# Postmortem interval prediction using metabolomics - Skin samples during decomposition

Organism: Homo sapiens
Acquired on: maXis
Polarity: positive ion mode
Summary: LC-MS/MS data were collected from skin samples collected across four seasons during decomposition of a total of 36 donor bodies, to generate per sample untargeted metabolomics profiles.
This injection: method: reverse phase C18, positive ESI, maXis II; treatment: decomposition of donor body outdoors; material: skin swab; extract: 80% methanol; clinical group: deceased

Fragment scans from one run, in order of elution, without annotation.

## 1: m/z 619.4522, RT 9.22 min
#1 207.1365|100
#2 619.4479|72
#3 267.1558|46
#4 207.1022|43
#5 298.1372|34
#6 617.4564|33
#7 321.2815|25
#8 337.2514|22
#9 251.1283|19
#10 281.1379|14
#11 249.1455|14
#12 337.2811|14
#13 208.1385|11
#14 338.2820|11
#15 616.4423|11
#16 465.3332|11
#17 165.0888|10
#18 324.3040|10
#19 465.3065|9
#20 323.2955|9
#21 268.1624|8
#22 281.2408|8

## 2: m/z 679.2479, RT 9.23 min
#1 365.1339|100
#2 337.1036|62
#3 366.1365|24
#4 676.5001|16
#5 676.4319|9
#6 675.5170|8
#7 338.1298|7
#8 677.5415|7
#9 677.4579|7
#10 507.3529|5
#11 677.4890|5
#12 86.0629|5
#13 219.1351|5
#14 132.1029|4
#15 393.2508|4
#16 95.0815|4
#17 227.1729|4
#18 273.1913|4
#19 226.2183|4
#20 125.1361|4
#21 322.2673|4
#22 235.0977|3

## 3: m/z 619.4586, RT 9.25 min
#1 207.1361|100
#2 619.4561|85
#3 617.4557|83
#4 323.3034|64
#5 267.1571|47
#6 617.5115|45
#7 337.2606|45
#8 321.2767|37
#9 339.2806|33
#10 249.1486|31
#11 268.1620|28
#12 251.1264|28
#13 480.3299|27
#14 298.1423|26
#15 321.2476|25
#16 322.2435|24
#17 279.2329|22
#18 539.9865|22
#19 263.1686|21
#20 322.2896|20
#21 265.1546|19
#22 319.2244|19

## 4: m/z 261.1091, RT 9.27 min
#1 261.1093|100
#2 226.8754|5
#3 259.0223|4
#4 245.2359|4
#5 183.2134|1

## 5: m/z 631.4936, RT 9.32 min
#1 629.4760|100
#2 377.2678|15
#3 207.1337|11
#4 349.2365|11
#5 349.2106|8
#6 267.1549|7
#7 153.0798|7
#8 209.1128|7
#9 251.1430|6
#10 291.1404|6
#11 323.2867|6
#12 320.2209|6
#13 133.1054|5
#14 159.1124|5
#15 200.1141|5
#16 317.1143|5
#17 208.1472|5
#18 376.2564|5
#19 373.1953|5
#20 291.1775|5
#21 629.3625|5
#22 628.5443|5

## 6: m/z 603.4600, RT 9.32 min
#1 601.4810|100
#2 319.2207|28
#3 319.1856|27
#4 365.1516|16
#5 600.5126|16
#6 601.3871|14
#7 601.3300|13
#8 600.4611|12
#9 589.4731|11
#10 320.2307|11
#11 600.4297|9
#12 323.2549|9
#13 277.1444|9
#14 320.2009|9
#15 337.2453|9
#16 293.1973|9
#17 251.1071|8
#18 121.1061|8
#19 355.2915|8
#20 501.3579|8
#21 117.0947|8
#22 277.1736|7

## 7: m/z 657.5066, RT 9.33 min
#1 655.4867|100
#2 657.5048|93
#3 354.2733|33
#4 655.3531|25
#5 411.3181|16
#6 186.0952|16
#7 172.0469|15
#8 239.0692|15
#9 291.2376|14
#10 655.3925|14
#11 613.4898|13
#12 211.0546|13
#13 293.2215|12
#14 319.1463|12
#15 185.1452|12
#16 186.1369|12
#17 653.4576|12
#18 372.2761|11
#19 161.1333|11
#20 189.1595|11
#21 234.2248|11
#22 325.2941|11

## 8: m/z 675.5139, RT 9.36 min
#1 365.1384|100
#2 675.5067|81
#3 337.1069|63
#4 673.5042|31
#5 305.1683|14
#6 295.0395|11
#7 393.2390|11
#8 338.1096|10
#9 265.2761|10
#10 575.3841|9
#11 590.3619|9
#12 616.4401|9
#13 393.3481|9
#14 336.1894|9
#15 637.0460|9
#16 431.3181|8
#17 240.1934|8
#18 359.1758|8
#19 587.4394|8
#20 477.3788|8
#21 632.4569|8
#22 337.0582|8

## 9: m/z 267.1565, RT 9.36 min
#1 179.1431|100
#2 249.1150|90
#3 183.1417|72
#4 205.1831|61
#5 139.1380|53

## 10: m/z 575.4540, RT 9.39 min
#1 573.4490|100
#2 319.2188|29
#3 296.2618|24
#4 317.2080|22
#5 337.1151|12
#6 573.3555|11
#7 121.1012|9
#8 195.1375|7
#9 365.1338|7
#10 277.2072|7
#11 245.2226|6
#12 125.0978|6
#13 297.2778|6
#14 291.2022|6
#15 319.2559|6
#16 189.1176|6
#17 350.2634|6
#18 400.3551|6
#19 91.0509|5
#20 259.2237|5
#21 261.1289|5
#22 310.2002|5

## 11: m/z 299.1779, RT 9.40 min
#1 299.1792|100
#2 279.2252|51
#3 179.1407|22
#4 95.0803|20
#5 223.1683|19
#6 280.2448|18
#7 109.0978|18
#8 297.2809|15
#9 222.2361|13
#10 253.1760|11

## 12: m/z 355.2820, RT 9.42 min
#1 355.2770|100
#2 86.0999|14
#3 353.2527|11
#4 109.0996|10
#5 353.1422|7
#6 353.3586|7
#7 353.1660|6
#8 353.1884|6
#9 93.0757|5
#10 353.0959|4
#11 277.0222|2

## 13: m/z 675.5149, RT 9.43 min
#1 675.5144|100
#2 365.1342|23
#3 559.3867|16
#4 337.1101|13
#5 673.5020|11
#6 433.2871|11
#7 560.4072|7
#8 420.2905|6
#9 673.4380|6
#10 657.5187|6
#11 223.1172|5
#12 224.1357|5
#13 211.0428|4
#14 672.5338|4
#15 339.2918|4
#16 377.2528|4
#17 392.2278|3
#18 561.4238|3
#19 366.1256|3
#20 335.2132|3
#21 170.0147|3
#22 489.3587|3

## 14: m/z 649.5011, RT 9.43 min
#1 337.0968|100
#2 649.5001|56
#3 519.3530|20
#4 338.1052|18
#5 647.4648|17
#6 337.0443|16
#7 520.3590|9
#8 207.0912|7
#9 503.3651|7
#10 338.0667|6
#11 407.2711|6
#12 405.2159|6
#13 101.0715|6
#14 335.1927|6
#15 463.3488|6
#16 503.3350|5
#17 521.3726|5
#18 608.3776|5
#19 631.2556|4
#20 282.1412|4
#21 371.2507|4
#22 520.3190|4

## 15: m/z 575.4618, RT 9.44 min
#1 575.4621|100
#2 573.4190|15
#3 319.2256|13
#4 320.2184|11
#5 171.0984|10
#6 277.2169|10
#7 295.2194|7
#8 296.2621|7
#9 291.1730|7
#10 337.0987|6
#11 279.2082|6
#12 459.3819|5
#13 149.1379|5
#14 265.2499|5
#15 195.0977|5
#16 151.1087|5
#17 340.1504|5
#18 195.1412|4
#19 405.3546|4
#20 317.2642|4
#21 297.2074|4
#22 310.2156|4

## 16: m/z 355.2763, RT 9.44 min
#1 355.2795|100
#2 280.2374|20
#3 353.2611|18
#4 332.1704|13
#5 353.3556|7
#6 353.1993|7
#7 191.0088|7
#8 353.1731|5

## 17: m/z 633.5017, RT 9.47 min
#1 633.4944|100
#2 631.4865|19
#3 630.4828|5
#4 349.2288|5
#5 313.1717|5
#6 295.2343|5
#7 335.1891|5
#8 226.1473|5
#9 617.4985|4
#10 223.2122|4
#11 295.2626|4
#12 251.1294|4
#13 338.2869|4
#14 127.0967|4
#15 167.1484|4
#16 200.1403|4
#17 337.0732|4
#18 207.1318|4
#19 617.5812|4
#20 497.2700|4
#21 507.4071|4
#22 183.1019|4

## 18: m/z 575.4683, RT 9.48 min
#1 319.2257|100
#2 573.4599|41
#3 95.0858|26
#4 365.1380|23
#5 189.1195|22
#6 297.2533|21
#7 573.4157|21
#8 261.1116|20
#9 279.2137|20
#10 337.1049|20
#11 318.2365|18
#12 405.3349|17
#13 117.0655|17
#14 180.1341|17
#15 184.1325|17
#16 320.2287|17
#17 321.2321|16
#18 214.1383|16
#19 375.2774|16
#20 200.1521|13
#21 257.2411|13
#22 105.0684|13

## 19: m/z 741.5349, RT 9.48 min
#1 741.5453|100
#2 675.5139|9
#3 739.5687|8
#4 545.3710|6
#5 462.3630|5
#6 602.4844|5
#7 240.2099|5
#8 83.0503|5
#9 137.0974|5
#10 724.5739|5
#11 233.0791|4
#12 322.2437|4
#13 559.3909|4
#14 327.2305|4
#15 236.1503|4
#16 676.5433|4
#17 513.3450|4
#18 352.3063|4
#19 603.2766|4
#20 387.2743|4
#21 406.2939|4
#22 486.2829|4

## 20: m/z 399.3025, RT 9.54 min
#1 399.3042|100
#2 397.3735|14
#3 397.3109|12
#4 365.3149|11
#5 301.1793|9
#6 354.2653|7
#7 355.1720|6
#8 332.1624|4
#9 341.9818|4

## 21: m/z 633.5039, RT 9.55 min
#1 633.5038|100
#2 631.4882|44
#3 631.3929|6
#4 207.1328|5
#5 349.2469|3
#6 321.2278|3
#7 235.2112|3
#8 339.2322|3
#9 617.5385|3
#10 215.1220|2
#11 247.1270|2
#12 318.1823|2
#13 629.4866|2
#14 279.2365|2
#15 630.6044|2
#16 173.1177|2
#17 631.5737|2
#18 617.4367|2
#19 337.2778|2
#20 277.2269|2
#21 339.1432|2
#22 268.1653|2

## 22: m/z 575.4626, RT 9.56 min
#1 279.2162|100
#2 319.2220|100
#3 297.2477|98
#4 295.2116|82
#5 320.2308|79
#6 290.2124|73
#7 337.1022|73
#8 365.1095|66
#9 573.3682|63
#10 573.4664|63
#11 573.3328|61
#12 573.4084|60
#13 221.1829|55
#14 233.0881|55
#15 125.1394|53
#16 169.1180|46
#17 319.1789|46
#18 334.2480|43
#19 365.0350|40
#20 217.1924|39
#21 318.1896|39
#22 320.1865|38

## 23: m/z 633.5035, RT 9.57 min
#1 631.4935|100
#2 633.5020|88
#3 377.2661|7
#4 279.2238|6
#5 321.2417|6
#6 631.3970|6
#7 339.2828|6
#8 552.4501|5
#9 311.2788|5
#10 375.2500|4
#11 207.1354|4
#12 335.2115|4
#13 630.4354|4
#14 353.2466|4
#15 322.2299|4
#16 319.1656|4
#17 319.2141|3
#18 617.5080|3
#19 169.1315|3
#20 341.2017|3
#21 599.4297|3
#22 313.2791|3

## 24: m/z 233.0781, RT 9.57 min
#1 233.0804|100
#2 233.1527|22
#3 233.1163|17
#4 232.0802|8
#5 232.1106|5

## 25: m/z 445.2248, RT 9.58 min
#1 445.2311|100
#2 443.3304|69
#3 443.4004|18
#4 307.1534|17
#5 443.2693|14
#6 341.1921|13
#7 205.1132|12
#8 315.1113|11
#9 389.1585|10
#10 259.0401|10

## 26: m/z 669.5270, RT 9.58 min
#1 669.5235|100
#2 667.4868|22
#3 267.1608|17
#4 207.1050|13
#5 365.1396|11
#6 298.1381|9
#7 223.0886|8
#8 413.2412|8
#9 167.0709|8
#10 226.2076|8
#11 652.4608|8
#12 381.2933|7
#13 666.5447|7
#14 483.3647|7
#15 319.3545|7
#16 667.4136|7
#17 187.0915|7
#18 325.1832|7
#19 265.1453|7
#20 251.1180|6
#21 385.2675|6
#22 268.1289|6

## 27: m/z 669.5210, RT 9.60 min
#1 325.1979|100
#2 207.1433|83
#3 667.4918|69
#4 267.1516|54
#5 413.2566|45
#6 265.1415|39
#7 266.1597|30
#8 207.1026|29
#9 207.0736|25
#10 267.0944|25
#11 484.3703|22
#12 214.1666|21
#13 557.3732|20
#14 148.0611|20
#15 227.0401|19
#16 251.0856|19
#17 366.1422|19
#18 652.4979|19
#19 223.0941|18
#20 281.9447|18
#21 319.2290|18
#22 601.3970|17

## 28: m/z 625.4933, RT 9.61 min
#1 623.4575|100
#2 341.2035|32
#3 341.1735|25
#4 623.3804|17
#5 467.8213|16
#6 355.2918|15
#7 101.0628|14
#8 265.2623|14
#9 622.9916|13
#10 339.2932|13
#11 591.4764|13
#12 362.2050|12
#13 367.2090|12
#14 265.2365|11
#15 399.3204|11
#16 284.2403|11
#17 313.1802|11
#18 621.9916|10
#19 317.1787|10
#20 356.2496|10
#21 198.9954|9
#22 283.1549|9

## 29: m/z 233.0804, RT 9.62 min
#1 233.0787|100
#2 233.2110|19
#3 233.0256|14
#4 232.0999|14

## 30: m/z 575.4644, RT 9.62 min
#1 573.4455|100
#2 365.1373|97
#3 313.2809|89
#4 263.2152|85
#5 320.2424|81
#6 351.2052|78
#7 223.1287|76
#8 398.2956|76
#9 297.2371|72
#10 319.2326|72
#11 291.1928|69
#12 193.0424|68
#13 559.4772|66
#14 261.1101|62
#15 277.2127|62
#16 337.1113|62
#17 147.0986|61
#18 259.1014|57
#19 365.0721|57
#20 309.2099|53
#21 365.0139|53
#22 541.4411|51

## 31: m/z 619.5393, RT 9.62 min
#1 601.5217|100
#2 617.4969|80
#3 617.4516|65
#4 337.2763|50
#5 619.5394|48
#6 527.4712|46
#7 341.2077|44
#8 602.5302|42
#9 263.2184|34
#10 616.4706|34
#11 261.2304|33
#12 602.4837|33
#13 389.2857|31
#14 415.4026|30
#15 245.2227|29
#16 419.3468|29
#17 457.3989|26
#18 207.1002|26
#19 257.2261|26
#20 96.0898|25
#21 367.2083|25
#22 251.1876|24

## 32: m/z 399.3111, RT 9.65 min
#1 399.3088|100
#2 397.3093|17
#3 114.9805|7

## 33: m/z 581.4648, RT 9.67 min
#1 581.4720|100
#2 297.2523|18
#3 125.1318|13
#4 179.1266|11
#5 579.5240|11
#6 265.2511|10
#7 87.0780|10
#8 236.2547|9
#9 269.2467|9
#10 304.2204|9
#11 280.2129|8
#12 327.1572|8
#13 579.4327|8
#14 268.1753|8
#15 237.1162|8
#16 279.2224|8
#17 326.2665|7
#18 250.2534|7
#19 327.2462|7
#20 338.1143|7
#21 410.7871|7
#22 97.1077|7

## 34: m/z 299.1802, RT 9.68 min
#1 299.1817|100
#2 207.1734|31
#3 231.0622|22
#4 253.1785|21
#5 243.2012|16
#6 233.2275|14
#7 255.1492|4

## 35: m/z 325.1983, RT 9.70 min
#1 325.2020|100
#2 323.1591|5

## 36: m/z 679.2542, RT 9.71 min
#1 365.1364|100
#2 337.1055|51
#3 365.0854|13
#4 366.1383|12
#5 677.5272|7
#6 338.1098|7
#7 365.0433|6
#8 367.1419|6
#9 677.4885|5
#10 338.0198|2
#11 348.2484|2
#12 493.3966|2
#13 210.1172|2
#14 562.4194|2
#15 663.5010|2
#16 357.2906|2
#17 675.4995|2
#18 663.3690|2
#19 676.5789|2
#20 306.7227|2
#21 333.7115|2
#22 175.1011|2

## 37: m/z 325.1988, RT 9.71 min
#1 325.1977|100
#2 323.1139|17
#3 287.1647|16
#4 138.0627|15
#5 267.1519|14
#6 189.0370|11
#7 307.2537|11

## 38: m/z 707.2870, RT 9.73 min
#1 365.1386|100
#2 366.1371|16
#3 705.4999|11
#4 195.0379|7
#5 422.2763|6
#6 365.0396|5
#7 426.2624|5
#8 233.0663|5
#9 409.2203|5
#10 249.1603|5
#11 704.4274|5
#12 366.0918|5
#13 395.3005|5
#14 227.0568|4
#15 395.3875|4
#16 129.0528|3
#17 243.0437|3
#18 125.0969|3
#19 367.1536|3
#20 371.2538|3
#21 564.3568|3
#22 428.3064|3

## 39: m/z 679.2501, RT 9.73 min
#1 365.1357|100
#2 337.1069|49
#3 366.1327|19
#4 367.1422|6
#5 338.1120|5
#6 677.5428|4
#7 677.5146|4
#8 677.4786|3
#9 379.2491|3
#10 365.0303|2
#11 676.5210|2
#12 597.9391|2
#13 340.1259|2
#14 340.1906|2
#15 340.0889|2
#16 338.0251|2
#17 366.0562|2
#18 367.1076|2
#19 233.2154|2
#20 424.2598|2
#21 517.3918|2
#22 675.6056|2

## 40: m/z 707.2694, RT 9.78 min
#1 365.1393|100
#2 365.1028|22
#3 366.1431|16
#4 337.0893|10
#5 338.1082|7
#6 705.4811|4
#7 351.2162|4
#8 327.2229|4
#9 705.5264|4
#10 432.2797|4
#11 291.1725|3
#12 173.1211|3
#13 437.1506|3
#14 251.1302|3
#15 318.7308|3
#16 704.5165|3
#17 117.0979|3
#18 476.2779|3
#19 705.5823|3
#20 350.1850|3
#21 368.7264|3
#22 316.9863|3

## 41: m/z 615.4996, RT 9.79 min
#1 615.5012|100
#2 117.0930|17
#3 319.1840|11
#4 613.4977|11
#5 338.1118|11
#6 368.1659|10
#7 459.3621|10
#8 199.0961|10
#9 613.4389|10
#10 329.1457|9
#11 243.1764|9
#12 337.1151|8
#13 233.1350|8
#14 340.2759|8
#15 313.2464|8
#16 563.3608|8
#17 580.5281|7
#18 270.1877|7
#19 277.1804|6
#20 613.3577|6
#21 477.3368|6
#22 339.2806|6

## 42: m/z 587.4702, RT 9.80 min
#1 305.2060|100
#2 585.3886|43
#3 585.4416|42
#4 319.2301|32
#5 302.1794|32
#6 334.2436|31
#7 337.1241|30
#8 429.2480|29
#9 223.1835|27
#10 333.2484|25
#11 450.8884|25
#12 313.0091|23
#13 365.1180|22
#14 503.3230|22
#15 275.1277|22
#16 584.2037|22
#17 546.9953|21
#18 260.1132|19
#19 585.3017|17
#20 306.2849|15
#21 549.3602|15
#22 528.0580|14

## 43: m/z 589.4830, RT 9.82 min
#1 589.4850|100
#2 587.4590|38
#3 587.4249|33
#4 587.3777|29
#5 319.2136|17
#6 275.1510|12
#7 305.2111|12
#8 586.3735|12
#9 571.2352|12
#10 320.2378|11
#11 523.4183|11
#12 543.2896|11
#13 587.5345|11
#14 208.1138|11
#15 434.9949|11
#16 306.2068|10
#17 309.2321|10
#18 339.1955|9
#19 586.4218|8
#20 586.4758|8
#21 577.0905|6
#22 430.2307|6

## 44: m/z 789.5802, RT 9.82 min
#1 789.5868|100
#2 531.3721|31
#3 559.3958|22
#4 787.5625|20
#5 560.4102|18
#6 559.3642|17
#7 663.4879|16
#8 560.3682|14
#9 786.5868|13
#10 433.3029|13
#11 630.4702|13
#12 445.2357|12
#13 601.4946|11
#14 532.3108|11
#15 787.6102|10
#16 393.2557|10
#17 531.3319|10
#18 419.2725|9
#19 420.2864|9
#20 433.2647|9
#21 343.2271|9
#22 629.4724|9

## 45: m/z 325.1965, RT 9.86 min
#1 325.1971|100
#2 323.1945|9
#3 323.1619|7
#4 307.2421|6
#5 233.7980|5
#6 233.1400|5

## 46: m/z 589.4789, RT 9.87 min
#1 589.4843|100
#2 587.4716|52
#3 587.4209|19
#4 158.9554|11
#5 294.2443|11
#6 281.8647|10
#7 235.1272|10
#8 309.2200|9
#9 197.1182|8
#10 249.1873|8
#11 267.1414|8
#12 587.2980|8
#13 257.9533|7
#14 474.4073|7
#15 455.8542|7
#16 560.0936|7
#17 384.9735|7
#18 525.3482|7
#19 429.3761|6
#20 491.2744|6
#21 305.1847|6
#22 338.1020|6

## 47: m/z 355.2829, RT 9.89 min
#1 355.2793|100
#2 265.1292|12
#3 150.9802|8
#4 216.9286|8
#5 226.9573|8
#6 353.2635|7
#7 271.1281|6
#8 242.8309|6

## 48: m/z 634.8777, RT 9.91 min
#1 226.9502|100
#2 362.9169|54
#3 430.9102|30
#4 498.9056|19
#5 158.9543|13
#6 226.9079|11
#7 566.8683|7
#8 431.8954|7
#9 362.8319|7
#10 519.4023|7
#11 631.3929|6
#12 294.9311|5
#13 632.4816|5
#14 271.9035|5
#15 362.8571|5
#16 187.0665|5
#17 294.9009|5
#18 520.3664|5
#19 243.9420|4
#20 432.8759|4
#21 228.9545|4
#22 253.1336|4

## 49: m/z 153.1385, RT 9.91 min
#1 153.1382|100
#2 91.7499|22

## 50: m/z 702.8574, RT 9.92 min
#1 226.9515|100
#2 430.9054|82
#3 498.8907|44
#4 362.9274|34
#5 226.9192|21
#6 498.8480|21
#7 634.8820|17
#8 365.1225|15
#9 566.8355|14
#10 158.9680|12
#11 431.9110|12
#12 566.8754|12
#13 448.2610|11
#14 184.0714|10
#15 634.7396|10
#16 336.9277|8
#17 90.9756|8
#18 636.4894|8
#19 425.8552|7
#20 519.9343|7
#21 184.0284|7
#22 159.9661|7

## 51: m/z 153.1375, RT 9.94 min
#1 153.1385|100
#2 118.9420|19
#3 143.9637|19
#4 143.9903|18
#5 97.9356|15
#6 142.9671|14
#7 120.9716|13

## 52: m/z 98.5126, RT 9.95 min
#1 87.0042|100
#2 88.0068|81
#3 90.9516|71
#4 78.0001|64

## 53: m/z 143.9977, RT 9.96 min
#1 121.9682|100
#2 122.0114|50
#3 132.9711|48
#4 116.9713|39
#5 117.9791|37
#6 103.9301|35
#7 102.9572|28
#8 133.9492|28
#9 84.9438|21
#10 84.9586|20
#11 113.9628|20
#12 137.9666|19
#13 104.0099|17
#14 116.9554|17
#15 103.9458|16
#16 114.9436|16
#17 128.9655|13
#18 139.9585|12
#19 109.9501|11
#20 117.0766|10
#21 132.9306|9
#22 134.0814|6

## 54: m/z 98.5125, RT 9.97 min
#1 87.0041|100
#2 89.9357|13

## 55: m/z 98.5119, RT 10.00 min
#1 87.0011|100
#2 96.0086|98
#3 90.9487|47
#4 92.9485|38
